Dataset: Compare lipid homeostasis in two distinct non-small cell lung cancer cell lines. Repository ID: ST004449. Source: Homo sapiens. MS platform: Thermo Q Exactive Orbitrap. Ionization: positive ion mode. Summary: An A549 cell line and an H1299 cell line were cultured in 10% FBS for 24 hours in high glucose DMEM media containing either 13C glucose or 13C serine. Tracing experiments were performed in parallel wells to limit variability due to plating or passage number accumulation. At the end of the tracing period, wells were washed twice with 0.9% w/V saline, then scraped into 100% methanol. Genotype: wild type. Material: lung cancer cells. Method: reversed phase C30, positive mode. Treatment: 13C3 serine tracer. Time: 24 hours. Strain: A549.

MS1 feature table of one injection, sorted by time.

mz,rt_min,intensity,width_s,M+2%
577.949,18.99,1.4e5,21,-
616.462,18.99,1.4e5,5,-
724.489,19.00,2.4e5,14,-
698.255,19.00,1.9e5,6,-
851.622,19.00,1.8e5,14,-
1429.278,19.02,3.3e5,4,-
1364.250,19.02,2.8e5,7,-
704.559,19.03,2.4e5,11,-
892.579,19.03,1.7e5,7,-
679.431,19.05,2.7e5,9,-
890.581,19.05,2.4e5,7,-
773.693,19.08,1.5e5,21,-
1000.872,19.10,1.7e5,20,-
590.569,19.10,1.7e5,10,-
796.584,19.12,2.3e5,5,-
1258.033,19.12,2.1e5,6,-
862.570,19.12,2.1e5,7,-
772.621,19.12,1.9e5,11,-
606.468,19.12,1.6e5,22,-
498.400,19.12,1.5e5,47,-
711.639,19.13,2.2e5,53,-
815.734,19.13,2.0e5,12,-
908.651,19.13,1.9e5,20,-
577.447,19.13,1.9e5,19,-
387.216,19.13,1.9e5,16,-
770.569,19.15,3.9e5,6,-
754.574,19.15,3.5e5,6,-
589.566,19.15,2.8e5,29,-
585.535,19.15,2.4e5,20,-
551.551,19.15,1.7e5,5,-
962.735,19.15,1.6e5,8,-
725.396,19.16,3.9e5,6,-
702.320,19.18,4.8e5,5,-
773.538,19.18,2.3e5,9,-
1397.413,19.18,2.0e5,4,99
1368.383,19.18,2.0e5,4,-
404.352,19.18,1.8e5,29,-
736.541,19.18,1.5e5,12,-
1369.383,19.19,3.7e5,6,66
838.607,19.19,1.8e5,14,-
427.209,19.19,1.6e5,20,-
886.219,19.20,2.0e5,13,-
272.223,19.20,1.4e5,21,-
741.578,19.22,1.8e5,46,-
577.567,19.22,1.5e5,9,-
796.561,19.23,3.2e5,10,-
663.580,19.23,2.7e5,8,-
818.544,19.23,2.0e5,11,-
680.703,19.23,2.0e5,5,-
358.310,19.23,1.7e5,9,-
812.593,19.23,1.6e5,16,-
1022.836,19.23,1.5e5,10,-
339.289,19.23,1.4e5,13,-
695.722,19.25,1.7e5,5,-
720.554,19.26,3.6e5,5,-
835.626,19.26,3.0e5,8,-
751.683,19.26,1.8e5,7,-
582.582,19.26,1.5e5,4,-
1362.235,19.26,1.4e5,13,-
772.585,19.28,4.2e5,7,-
868.558,19.28,2.1e5,10,-
401.324,19.28,1.5e5,39,-
786.520,19.29,4.4e5,5,-
709.612,19.29,1.9e5,27,-
907.689,19.29,1.6e5,6,-
313.273,19.29,1.4e5,9,-
632.608,19.30,3.2e5,18,-
790.530,19.30,3.1e5,9,-
784.583,19.30,2.8e5,8,-
605.549,19.30,2.7e5,9,-
506.493,19.32,1.8e5,5,-
811.668,19.33,2.5e5,6,-
754.739,19.35,2.5e5,56,-
897.655,19.35,2.2e5,41,-
634.624,19.35,1.7e5,32,-
1311.189,19.35,1.6e5,7,-
791.734,19.36,2.5e5,15,-
705.661,19.36,2.4e5,65,-
560.471,19.36,1.5e5,10,-
735.733,19.38,3.3e5,8,-
443.183,19.39,1.4e5,5,-
692.703,19.40,4.0e5,7,-
726.684,19.40,3.8e5,9,-
710.656,19.40,1.8e5,13,-
533.540,19.40,1.6e5,12,-
444.280,19.40,1.5e5,12,-
772.693,19.42,1.8e5,99,-
633.613,19.43,1.7e5,18,-
1442.402,19.47,2.0e5,6,-
519.405,19.47,2.0e5,15,-
456.238,19.47,1.5e5,9,-
777.719,19.47,1.4e5,5,-
650.571,19.49,1.8e5,3,-
772.274,19.50,2.7e5,5,-
635.489,19.50,1.4e5,14,-
760.620,19.52,2.6e5,13,-
708.575,19.52,1.8e5,10,-
272.223,19.52,1.5e5,31,-
670.598,19.53,1.5e5,11,-
283.282,19.53,1.5e5,32,-
711.529,19.55,3.3e5,9,-
732.593,19.55,2.1e5,8,-
1177.904,19.55,1.7e5,39,-
558.421,19.55,1.7e5,37,-
624.639,19.56,2.2e5,4,-
563.533,19.56,1.7e5,31,-
737.545,19.56,1.6e5,14,-
549.536,19.56,1.5e5,16,-
447.347,19.56,1.5e5,10,-
646.631,19.58,2.4e5,21,-
724.728,19.58,2.0e5,62,-
792.738,19.58,1.7e5,25,-
1000.873,19.58,1.6e5,21,-
1364.254,19.58,1.6e5,13,-
450.358,19.58,1.6e5,77,-
761.623,19.58,1.5e5,5,-
531.407,19.59,1.8e5,75,-
712.533,19.59,1.5e5,7,-
651.641,19.60,2.0e5,19,-
293.174,19.60,1.4e5,15,-
635.645,19.62,3.4e5,8,-
812.671,19.62,2.0e5,8,-
695.499,19.62,1.5e5,9,-
309.227,19.63,1.6e5,72,-
1386.226,19.63,1.5e5,6,-
616.462,19.63,1.4e5,21,-
907.703,19.65,3.1e5,10,105
461.289,19.65,2.0e5,19,-
372.057,19.65,2.0e5,20,-
811.667,19.66,2.6e5,9,-
1044.954,19.66,2.0e5,19,-
554.551,19.68,2.5e5,8,-
764.678,19.68,2.4e5,40,-
813.676,19.68,2.1e5,9,-
881.659,19.68,1.8e5,43,-
800.724,19.68,1.8e5,27,-
1016.923,19.68,1.4e5,9,-
998.923,19.69,4.7e5,7,-
1282.124,19.69,2.7e5,5,-
971.893,19.69,2.6e5,10,-
961.830,19.69,1.9e5,5,-
580.557,19.69,1.8e5,6,-
542.338,19.69,1.5e5,21,-
548.426,19.70,1.9e5,33,-
1000.873,19.70,1.9e5,21,-
386.196,19.70,1.5e5,21,-
828.791,19.72,1.5e5,8,-
456.238,19.72,1.4e5,6,-
906.259,19.73,4.8e5,5,81
606.468,19.73,1.6e5,30,-
1518.418,19.75,4.0e5,5,46
592.499,19.75,2.4e5,5,-
392.287,19.75,1.8e5,37,-
461.193,19.75,1.6e5,36,-
633.485,19.76,2.8e5,5,-
1516.416,19.76,2.3e5,5,-
551.503,19.76,1.7e5,8,-
638.572,19.76,1.5e5,9,-
607.470,19.76,1.5e5,9,-
612.556,19.78,4.7e5,7,-
617.511,19.78,4.1e5,7,-
614.571,19.78,3.7e5,6,-
591.495,19.78,3.7e5,7,-
586.540,19.78,2.9e5,7,-
313.273,19.78,2.5e5,5,-
785.653,19.78,2.2e5,11,-
937.833,19.78,1.8e5,12,-
847.655,19.79,1.4e5,7,-
450.284,19.80,1.9e5,75,-
734.695,19.80,1.7e5,6,-
706.573,19.80,1.6e5,8,-
782.650,19.82,2.5e5,6,-
526.316,19.82,2.2e5,43,-
824.649,19.82,2.2e5,4,-
822.643,19.82,2.0e5,5,-
800.660,19.82,1.9e5,5,-
709.612,19.82,1.9e5,17,-
498.400,19.82,1.8e5,33,-
802.667,19.82,1.7e5,5,-
755.741,19.82,1.5e5,27,-
466.380,19.83,1.4e5,66,-
784.660,19.85,2.2e5,8,-
656.582,19.86,2.0e5,4,-
596.598,19.86,1.9e5,12,-
533.540,19.86,1.8e5,10,-
846.291,19.90,3.3e5,3,-
810.680,19.90,2.8e5,6,-
706.717,19.92,2.4e5,7,-
834.670,19.92,1.8e5,4,-
800.722,19.92,1.8e5,26,-
843.690,19.93,4.1e5,7,-
848.293,19.93,2.0e5,5,-
579.583,19.93,1.6e5,6,-
781.726,19.95,3.0e5,8,-
757.699,19.95,2.7e5,12,-
411.383,19.95,2.7e5,5,-
987.887,19.95,2.2e5,18,-
453.430,19.95,1.8e5,4,-
765.699,19.95,1.5e5,4,-
764.536,19.96,3.9e5,6,-
